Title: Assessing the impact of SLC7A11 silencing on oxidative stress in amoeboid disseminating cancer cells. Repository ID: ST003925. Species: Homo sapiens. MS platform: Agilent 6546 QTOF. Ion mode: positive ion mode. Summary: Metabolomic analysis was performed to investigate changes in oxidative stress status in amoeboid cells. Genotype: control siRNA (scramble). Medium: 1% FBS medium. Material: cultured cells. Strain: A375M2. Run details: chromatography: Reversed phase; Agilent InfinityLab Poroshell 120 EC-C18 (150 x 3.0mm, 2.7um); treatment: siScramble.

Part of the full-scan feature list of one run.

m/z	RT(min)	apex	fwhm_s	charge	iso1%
445.361	11.64	2.2e4	5	1	31
574.030	11.64	8.8e3	6	-	-
626.769	11.64	6.9e3	24	-	-
648.751	11.64	6.5e3	34	-	-
394.852	11.64	6.3e3	91	-	-
396.885	11.64	6.0e3	25	-	-
440.847	11.64	5.3e3	14	-	-
416.835	11.64	5.0e3	17	-	-
261.089	11.66	2.1e4	6	-	-
332.126	11.66	1.6e4	6	1	20
258.881	11.66	1.4e4	25	-	-
287.068	11.66	1.4e4	6	-	-
374.903	11.66	1.4e4	17	1	19
155.081	11.66	1.3e4	6	-	-
235.074	11.66	1.3e4	6	-	-
398.075	11.66	1.2e4	6	-	-
372.870	11.66	9.9e3	13	-	-
326.867	11.66	9.4e3	22	-	-
169.096	11.66	8.0e3	6	-	-
218.047	11.66	7.3e3	6	-	-
632.785	11.66	7.0e3	69	-	-
320.851	11.66	6.8e3	65	-	-
295.070	11.66	6.4e3	4	-	-
604.789	11.66	6.1e3	29	-	-
224.905	11.66	5.9e3	28	-	-
352.933	11.66	5.4e3	13	-	-
654.767	11.66	5.4e3	49	-	-
286.880	11.66	5.2e3	15	-	-
298.869	11.68	1.8e4	131	-	-
214.927	11.68	1.6e4	34	-	-
566.843	11.68	1.2e4	16	-	-
196.916	11.68	1.1e4	32	-	-
462.841	11.68	5.3e3	47	-	-
240.148	11.69	2.3e4	5	-	-
118.946	11.69	5.9e3	30	-	-
130.064	11.71	1.7e4	6	-	-
158.083	11.71	1.1e4	5	-	-
374.107	11.71	5.3e3	4	-	-
436.821	11.71	5.2e3	15	-	-
313.114	11.73	1.7e4	5	-	-
132.080	11.73	1.3e4	5	-	-
146.059	11.73	1.1e4	5	-	-
103.054	11.73	9.3e3	5	-	-
505.042	11.73	8.8e3	4	-	-
144.080	11.73	7.6e3	5	-	-
263.137	11.73	7.1e3	4	-	-
146.096	11.73	6.0e3	4	-	-
104.049	11.73	5.7e3	4	-	-
321.089	11.73	5.6e3	4	-	-
143.072	11.73	4.9e3	4	-	-
120.080	11.74	8.7e3	6	-	-
527.025	11.74	5.9e3	5	-	-
170.047	11.76	2.5e4	5	-	-
505.208	11.76	1.9e4	4	-	-
507.205	11.76	1.4e4	5	-	-
336.168	11.76	1.3e4	4	-	-
184.155	11.76	1.1e4	4	-	-
153.021	11.76	1.1e4	4	-	-
254.107	11.76	7.2e3	4	-	-
253.108	11.78	1.2e4	5	-	-
314.127	11.81	1.2e4	4	-	-
986.400	11.81	5.5e3	4	-	-
986.243	11.81	5.0e3	6	-	-
443.188	11.83	2.1e4	6	1	26
180.064	11.83	1.1e4	6	-	-
910.605	11.84	6.8e3	5	-	-
1168.765	11.84	6.0e3	7	-	-
1004.645	11.84	4.9e3	7	-	-
988.232	11.84	4.9e3	4	-	-
1073.286	11.86	6.5e3	7	-	-
1172.570	11.86	6.0e3	7	-	-
1168.672	11.86	5.5e3	7	-	-
339.205	11.89	1.8e4	4	-	-
148.112	11.89	1.1e4	4	-	-
345.186	11.89	1.1e4	12	-	-
251.125	11.91	6.5e3	9	-	-
1074.863	11.91	5.5e3	12	-	-
101.107	11.93	5.0e3	39	-	-
103.955	11.94	6.0e3	14	-	-
364.171	11.96	8.8e3	4	-	-
265.139	11.96	5.2e3	6	-	-
1200.367	11.99	7.0e3	11	-	-
337.160	11.99	6.0e3	5	-	-
1200.493	12.01	1.6e4	6	-	-
1292.528	12.01	1.5e4	7	-	-
1120.395	12.01	1.5e4	6	-	-
239.088	12.01	1.5e4	6	-	-
1200.276	12.01	1.3e4	8	-	-
1123.125	12.01	1.3e4	5	-	-
443.187	12.01	1.2e4	5	-	-
1120.131	12.01	1.2e4	9	3	107
1203.417	12.01	1.1e4	7	-	-
1120.524	12.01	1.1e4	8	-	-
1200.422	12.01	1.1e4	8	-	-
1050.555	12.01	9.8e3	9	1	69
1122.059	12.01	9.7e3	11	-	-
1203.202	12.01	9.6e3	13	2	77
1121.990	12.01	9.6e3	9	-	-
1050.431	12.01	9.5e3	9	-	-
1051.864	12.01	9.1e3	9	-	-
